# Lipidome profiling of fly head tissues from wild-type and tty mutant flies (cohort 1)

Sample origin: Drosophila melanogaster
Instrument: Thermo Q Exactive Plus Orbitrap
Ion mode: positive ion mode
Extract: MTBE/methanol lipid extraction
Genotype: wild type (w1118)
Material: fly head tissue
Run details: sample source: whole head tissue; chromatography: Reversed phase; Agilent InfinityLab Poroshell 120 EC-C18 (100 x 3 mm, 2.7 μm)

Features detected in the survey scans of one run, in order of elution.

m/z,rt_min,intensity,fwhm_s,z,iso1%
479.410,15.37,1.2e5,5,-,-
380.279,15.37,6.7e4,3,-,-
802.764,15.38,3.0e5,9,-,-
824.733,15.38,1.8e5,9,-,-
826.821,15.38,1.0e5,3,-,-
833.743,15.39,2.4e5,6,-,-
889.769,15.39,1.9e5,10,-,-
520.436,15.41,2.3e5,40,-,-
812.656,15.41,2.2e5,7,-,-
882.734,15.41,1.1e5,3,-,-
888.765,15.42,3.3e5,11,-,-
742.656,15.42,2.3e5,3,1,73
495.417,15.42,1.2e5,5,-,-
712.041,15.43,3.9e5,9,-,-
733.575,15.43,2.2e5,7,-,-
712.443,15.43,2.2e5,4,-,-
566.913,15.43,2.1e5,38,-,-
839.752,15.43,1.8e5,6,-,-
495.408,15.44,1.6e5,12,-,-
597.937,15.46,2.5e5,45,-,-
865.768,15.47,4.2e5,8,-,-
435.080,15.47,1.4e5,4,-,-
713.042,15.48,1.9e5,9,-,-
864.764,15.49,5.1e5,9,-,-
309.227,15.49,3.3e5,22,-,-
838.748,15.49,3.3e5,9,-,-
563.916,15.49,1.6e5,8,-,-
721.634,15.50,3.3e5,7,-,-
368.264,15.50,1.3e5,14,-,-
826.768,15.51,2.5e5,5,-,-
717.660,15.51,2.3e5,9,-,-
713.258,15.51,2.0e5,7,-,-
745.622,15.52,2.7e5,9,-,-
738.024,15.52,2.3e5,7,-,-
836.762,15.53,5.1e5,4,-,-
467.376,15.53,2.2e5,7,-,-
481.425,15.54,4.6e5,10,1,36
464.349,15.54,1.6e5,4,-,-
599.504,15.54,1.6e5,8,-,-
696.615,15.55,2.6e5,6,-,-
509.457,15.55,2.4e5,9,-,-
519.441,15.57,3.9e5,11,-,-
739.301,15.58,1.6e5,6,-,-
500.371,15.59,3.0e5,11,-,-
377.320,15.59,2.6e5,8,-,-
493.408,15.59,1.8e5,4,-,-
308.279,15.59,1.3e5,11,-,-
896.749,15.60,4.8e5,7,1,64
890.780,15.60,4.5e5,12,-,-
757.632,15.60,3.0e5,6,-,-
818.613,15.60,2.1e5,6,-,-
840.708,15.60,2.0e5,4,-,-
817.611,15.60,1.9e5,4,-,-
697.617,15.60,1.2e5,4,-,-
608.670,15.60,9.6e4,4,-,-
853.847,15.61,1.3e5,4,-,-
882.733,15.62,4.4e5,7,-,-
851.778,15.62,3.1e5,7,-,-
819.723,15.62,2.1e5,4,-,-
729.561,15.62,1.8e5,5,-,-
520.445,15.62,1.3e5,5,-,-
430.888,15.62,1.2e5,5,-,-
883.737,15.62,4.9e5,7,-,-
828.650,15.62,3.6e5,7,1,69
797.634,15.62,3.1e5,8,-,-
520.436,15.62,2.3e5,7,-,-
372.319,15.62,1.8e5,5,-,-
709.616,15.62,1.8e5,4,-,-
507.441,15.62,1.6e5,7,-,-
451.019,15.62,1.4e5,10,-,-
872.771,15.62,1.4e5,5,-,-
891.784,15.63,2.7e5,9,-,-
795.648,15.64,4.9e5,6,1,45
866.780,15.64,1.8e5,7,-,-
932.827,15.64,1.6e5,9,-,-
315.123,15.64,1.5e5,3,-,-
758.222,15.64,1.3e5,7,-,-
388.342,15.64,9.3e4,5,-,-
900.801,15.65,3.2e5,6,-,-
610.185,15.65,1.6e5,8,-,-
828.708,15.65,1.4e5,5,-,-
741.316,15.67,1.9e5,8,-,-
392.288,15.67,1.6e5,12,-,-
400.255,15.67,7.8e4,3,-,-
886.785,15.68,2.8e5,7,-,-
435.036,15.68,9.0e4,3,-,-
650.006,15.68,1.0e5,4,-,-
523.472,15.69,5.3e5,11,-,-
828.782,15.69,1.9e5,5,-,-
745.691,15.70,1.9e5,7,-,-
767.363,15.71,1.6e5,7,-,-
629.020,15.71,1.3e5,20,-,-
901.804,15.72,1.9e5,8,-,-
887.788,15.74,1.3e5,7,-,-
521.419,15.74,1.5e5,11,-,-
740.032,15.75,1.6e5,10,-,-
563.916,15.76,1.7e5,4,-,-
767.015,15.76,1.5e5,5,-,-
764.574,15.76,1.4e5,5,-,-
495.413,15.77,2.1e5,4,-,-
548.476,15.78,3.4e5,12,-,-
749.665,15.78,3.3e5,11,-,-
799.668,15.78,2.2e5,9,-,-
892.796,15.79,2.4e5,15,1,85
610.185,15.79,1.2e5,4,-,-
501.409,15.79,1.0e5,6,-,-
367.336,15.80,3.7e5,14,-,-
868.739,15.80,3.0e5,12,1,70
594.944,15.80,1.9e5,39,-,-
621.974,15.80,1.3e5,4,-,-
731.578,15.81,1.8e5,32,-,-
766.016,15.81,1.8e5,13,-,-
791.999,15.81,1.7e5,5,-,-
767.375,15.81,1.0e5,6,-,-
493.408,15.81,1.3e5,14,-,-
445.278,15.82,1.2e5,5,-,-
509.457,15.83,2.9e5,12,-,-
745.557,15.83,1.6e5,24,-,-
430.888,15.83,1.3e5,11,-,-
775.681,15.84,2.7e5,10,-,-
825.686,15.84,1.5e5,5,-,-
521.427,15.84,9.8e4,8,-,-
822.716,15.85,1.5e5,4,-,-
591.947,15.85,1.4e5,17,-,-
464.292,15.85,1.1e5,5,-,-
473.439,15.86,1.7e5,5,-,-
510.460,15.86,1.5e5,5,-,-
464.349,15.86,1.4e5,7,-,-
728.667,15.87,2.2e5,10,-,-
759.647,15.87,1.9e5,7,-,-
717.600,15.87,1.7e5,11,-,-
575.504,15.87,1.4e5,5,-,-
368.264,15.87,1.1e5,8,-,-
589.948,15.87,1.1e5,7,-,-
535.472,15.88,2.0e5,9,-,-
327.008,15.88,9.5e4,4,-,-
894.754,15.89,2.1e5,8,1,73
439.378,15.89,1.5e5,9,-,-
339.345,15.89,8.9e4,4,-,-
402.228,15.89,7.5e4,5,-,-
822.736,15.90,3.6e5,7,-,-
785.663,15.90,2.4e5,8,1,78
861.774,15.90,1.5e5,8,-,-
922.772,15.90,1.2e5,2,-,-
683.602,15.90,9.8e4,6,-,-
599.504,15.90,8.5e4,3,-,-
495.416,15.90,8.1e4,3,-,-
914.818,15.91,5.3e5,7,-,-
856.738,15.91,2.1e5,9,1,57
776.676,15.91,1.7e5,9,-,-
573.488,15.91,1.5e5,13,-,-
332.149,15.91,1.1e5,5,-,-
760.587,15.91,9.8e4,5,-,-
548.467,15.91,8.4e4,5,-,-
811.679,15.92,2.5e5,5,-,-
849.694,15.92,2.2e5,7,-,-
873.772,15.92,1.9e5,4,-,-
515.424,15.92,1.5e5,8,-,-
450.333,15.92,1.3e5,19,-,-
451.019,15.92,1.2e5,5,-,-
743.618,15.92,1.2e5,3,-,-
447.347,15.92,1.1e5,5,-,-
521.440,15.92,1.0e5,3,-,-
847.749,15.93,5.3e5,8,-,-
758.571,15.93,1.5e5,3,-,-
370.201,15.93,7.9e4,3,-,-
929.836,15.94,5.0e5,10,-,-
855.811,15.94,4.2e5,11,-,-
563.916,15.94,1.8e5,8,-,-
610.184,15.94,1.7e5,6,1,48
915.820,15.94,3.3e5,9,-,-
534.887,15.94,7.9e4,5,-,-
307.248,15.96,1.2e5,15,-,-
954.849,15.96,1.0e5,4,-,-
812.681,15.96,1.0e5,7,-,-
534.452,15.96,9.9e4,7,-,-
758.222,15.97,1.7e5,5,-,-
431.262,15.97,1.4e5,15,-,-
445.278,15.97,1.1e5,6,-,-
794.021,15.97,1.1e5,3,-,-
774.667,15.98,4.2e5,8,1,46
835.750,15.98,2.8e5,5,-,-
882.829,15.98,2.6e5,12,-,-
372.319,15.98,1.3e5,16,-,-
501.409,15.98,1.1e5,5,-,-
685.203,15.98,1.1e5,5,-,-
815.653,15.98,1.1e5,4,-,-
863.691,15.99,3.1e5,7,1,57
795.434,15.99,2.0e5,7,1,73
464.349,15.99,1.0e5,4,-,-
950.799,16.00,1.6e5,13,-,-
890.782,16.00,1.3e5,6,-,-
327.008,16.00,8.3e4,5,-,-
578.523,16.02,1.2e5,3,-,-
896.771,16.03,4.1e5,11,1,61
777.696,16.03,3.7e5,8,-,-
478.389,16.03,3.7e5,3,-,-
802.689,16.03,1.3e5,7,-,-
803.710,16.04,2.0e5,3,-,-
523.440,16.04,1.3e5,10,-,-
315.123,16.04,9.9e4,4,-,-
794.009,16.05,1.9e5,10,1,66
819.992,16.05,1.3e5,8,-,-
924.785,16.06,4.0e5,8,1,85
548.476,16.06,2.4e5,11,-,-
468.413,16.06,9.5e4,3,-,-
771.649,16.07,1.0e5,2,-,-
473.440,16.08,1.5e5,12,-,-
549.453,16.09,2.3e5,12,-,-
762.662,16.09,1.7e5,6,-,-
821.490,16.09,8.5e4,8,-,-
548.467,16.10,1.0e5,5,-,-
575.503,16.11,4.5e5,8,-,-
750.661,16.11,1.0e5,16,-,-
801.685,16.12,4.1e5,12,-,-
728.666,16.12,1.9e5,6,-,-
764.574,16.12,1.5e5,9,-,-
533.885,16.13,3.2e5,396,-,-
803.713,16.13,1.9e5,8,-,-
740.523,16.13,1.8e5,8,-,-
363.228,16.13,9.8e4,10,-,-
576.507,16.13,2.0e5,11,-,-
573.488,16.13,1.6e5,6,-,-
589.948,16.14,1.0e5,5,-,-
578.587,16.16,7.5e4,5,-,-
956.864,16.17,4.8e5,9,1,91
813.694,16.17,3.8e5,10,1,61
943.852,16.17,3.7e5,8,-,-
580.517,16.17,2.9e5,9,-,-
725.650,16.17,1.2e5,5,-,-
493.425,16.17,1.1e5,5,-,-
758.222,16.18,2.0e5,13,-,-
779.733,16.18,2.0e5,9,-,-
344.157,16.18,1.3e5,12,-,-
309.257,16.18,1.0e5,7,-,-
682.598,16.18,1.0e5,17,-,-
535.884,16.18,9.9e4,21,-,-
428.891,16.18,6.7e4,4,-,-
752.713,16.19,2.9e5,8,1,40
594.533,16.19,1.8e5,8,-,-
534.452,16.19,1.3e5,5,-,-
468.413,16.19,1.1e5,6,-,-
942.849,16.19,5.6e5,7,-,-
839.709,16.19,3.0e5,7,1,60
622.556,16.19,2.2e5,9,-,-
884.771,16.19,1.8e5,7,1,87
771.648,16.19,1.7e5,10,-,-
402.227,16.19,1.6e5,16,-,-
535.472,16.19,1.5e5,5,-,-
745.632,16.19,1.5e5,11,-,-
521.440,16.19,1.2e5,12,-,-
717.600,16.19,1.1e5,4,-,-
566.587,16.19,1.0e5,7,-,-
403.232,16.19,7.7e4,5,-,-
743.617,16.19,7.6e4,5,-,-
435.315,16.19,7.5e4,6,-,-
380.279,16.19,7.2e4,7,-,-
589.496,16.19,6.0e4,4,-,-
596.540,16.20,1.7e5,8,-,-
817.712,16.20,1.4e5,3,-,-
610.556,16.20,1.3e5,4,-,-
743.542,16.20,1.2e5,10,-,-
447.915,16.20,7.2e4,4,-,-
625.968,16.20,6.7e4,5,-,-
593.529,16.21,4.6e5,8,-,-
778.728,16.21,3.0e5,10,-,-
370.201,16.21,1.4e5,10,-,-
563.503,16.21,1.2e5,9,-,-
605.530,16.21,1.1e5,10,-,-
601.496,16.21,1.1e5,8,-,-
536.166,16.21,8.7e4,6,-,-
507.424,16.22,7.5e4,7,-,-
381.343,16.23,3.6e5,10,-,-
877.726,16.23,1.9e5,9,-,-
802.698,16.23,1.6e5,7,-,-
431.262,16.23,1.3e5,12,-,-
649.575,16.23,1.2e5,7,-,-
746.635,16.23,1.1e5,6,-,-
592.603,16.23,1.0e5,5,-,-
327.008,16.23,1.0e5,14,-,-
831.727,16.23,9.4e4,6,-,-
383.358,16.24,1.6e5,16,-,-
857.829,16.24,1.2e5,7,-,-
729.562,16.24,9.7e4,8,-,-
501.375,16.24,7.3e4,4,-,-
537.879,16.25,4.1e5,362,-,-
445.278,16.25,1.4e5,33,-,-
339.345,16.25,1.3e5,9,-,-
549.449,16.25,1.2e5,6,-,-
400.254,16.25,7.6e4,8,-,-
378.324,16.25,3.0e5,6,-,-
684.204,16.25,2.3e5,7,-,-
648.572,16.25,1.6e5,7,-,-
915.900,16.25,1.0e5,7,-,-
561.917,16.25,8.5e4,4,-,-
828.792,16.26,3.7e5,9,-,-
742.539,16.26,1.8e5,36,-,-
464.292,16.26,1.4e5,10,-,-
823.499,16.26,8.5e4,4,-,-
926.802,16.27,4.0e5,13,1,66
551.504,16.27,2.5e5,11,-,-
805.729,16.27,2.3e5,10,-,-
804.745,16.27,1.8e5,10,-,-
515.424,16.27,1.6e5,25,-,-
823.008,16.27,1.5e5,2,-,-
692.765,16.27,1.2e5,3,-,-
501.409,16.27,1.0e5,23,-,-
853.767,16.27,8.2e4,11,-,-
708.614,16.27,6.4e4,4,-,-
844.687,16.27,6.3e4,3,-,-
913.893,16.28,5.1e5,10,-,-
899.877,16.28,3.5e5,9,1,67
822.006,16.28,1.4e5,9,-,-
564.989,16.28,8.3e4,7,-,-
843.683,16.30,1.2e5,8,-,-
914.895,16.32,3.7e5,11,-,-
758.570,16.32,1.5e5,23,-,-
549.456,16.32,1.4e5,13,-,-
830.722,16.32,1.3e5,13,-,-
952.817,16.32,1.2e5,10,-,-
928.809,16.32,1.1e5,13,-,-
529.440,16.32,1.1e5,9,-,-
847.987,16.32,8.0e4,8,-,-
549.471,16.32,7.7e4,16,-,-
403.233,16.32,7.4e4,4,-,-
579.525,16.32,7.4e4,7,-,-
896.846,16.33,1.4e5,7,-,-
306.264,16.33,9.6e4,7,-,-
823.512,16.34,1.1e5,13,1,74
764.749,16.34,7.7e4,5,-,-
715.655,16.34,7.6e4,3,-,-
831.744,16.35,1.5e5,11,-,-
551.494,16.35,1.4e5,12,-,-
552.507,16.35,1.2e5,11,-,-
805.711,16.35,1.2e5,10,-,-
840.714,16.35,7.3e4,7,-,-
438.379,16.35,6.6e4,5,-,-
629.039,16.35,6.4e4,8,-,-
536.958,16.36,1.2e5,4,-,-
813.764,16.36,1.0e5,8,-,-
384.207,16.36,7.8e4,9,-,-
434.882,16.36,6.6e4,4,-,-
577.492,16.37,8.0e4,6,-,-
535.455,16.37,7.0e4,6,-,-
578.523,16.38,4.0e5,11,-,-
563.916,16.38,1.4e5,16,-,-
915.900,16.38,9.7e4,4,-,-
444.275,16.38,3.4e5,100,-,-
464.349,16.38,1.6e5,6,-,-
307.248,16.38,1.2e5,24,-,-
563.504,16.38,1.1e5,9,-,-
459.424,16.38,1.0e5,21,-,-
849.561,16.38,8.4e4,10,1,67
450.277,16.38,7.8e4,2,-,-
464.293,16.39,1.1e5,24,-,-
580.603,16.39,9.7e4,11,-,-
603.535,16.39,9.6e4,4,-,-
754.729,16.40,1.0e5,11,-,-
813.660,16.40,7.4e4,6,-,-
606.619,16.41,1.6e5,4,-,-
724.645,16.41,9.5e4,15,-,-
870.703,16.41,9.0e4,5,-,-
501.375,16.41,7.5e4,19,-,-
534.886,16.42,8.2e4,11,-,-
879.785,16.42,7.7e4,6,-,-
750.558,16.43,8.1e4,5,-,-
865.726,16.43,5.8e4,10,-,-
492.405,16.45,4.4e5,119,-,-
397.383,16.45,1.1e5,15,-,-
599.504,16.45,7.9e4,10,-,-
378.358,16.45,6.6e4,6,-,-
648.572,16.45,5.1e4,4,-,-
690.507,16.45,5.1e4,5,-,-
782.751,16.45,2.3e5,9,-,-
548.468,16.45,1.5e5,32,-,-
496.444,16.45,9.9e4,8,-,-
380.279,16.45,7.5e4,3,-,-
595.942,16.45,6.5e4,25,-,-
438.379,16.45,6.2e4,27,-,-
841.726,16.46,4.2e5,10,1,53
851.824,16.46,1.2e5,7,-,-
984.896,16.46,1.2e5,8,1,64
685.203,16.46,1.1e5,3,-,-
536.958,16.46,9.4e4,3,-,-
762.661,16.46,7.5e4,17,-,-
746.636,16.46,7.3e4,11,-,-
970.880,16.47,1.5e5,6,-,-
493.426,16.47,1.0e5,8,-,-
949.783,16.47,6.3e4,7,-,-
395.367,16.48,3.0e5,11,1,41
864.837,16.48,2.0e5,8,-,-
868.744,16.48,1.8e5,10,-,-
876.838,16.48,1.3e5,7,-,-
509.493,16.48,1.3e5,9,-,-
595.545,16.48,1.0e5,9,-,-
356.280,16.48,1.0e5,18,-,-
686.621,16.48,9.9e4,16,-,-
561.917,16.48,8.7e4,8,-,-
763.718,16.48,8.0e4,9,-,-
538.882,16.48,7.4e4,19,-,-
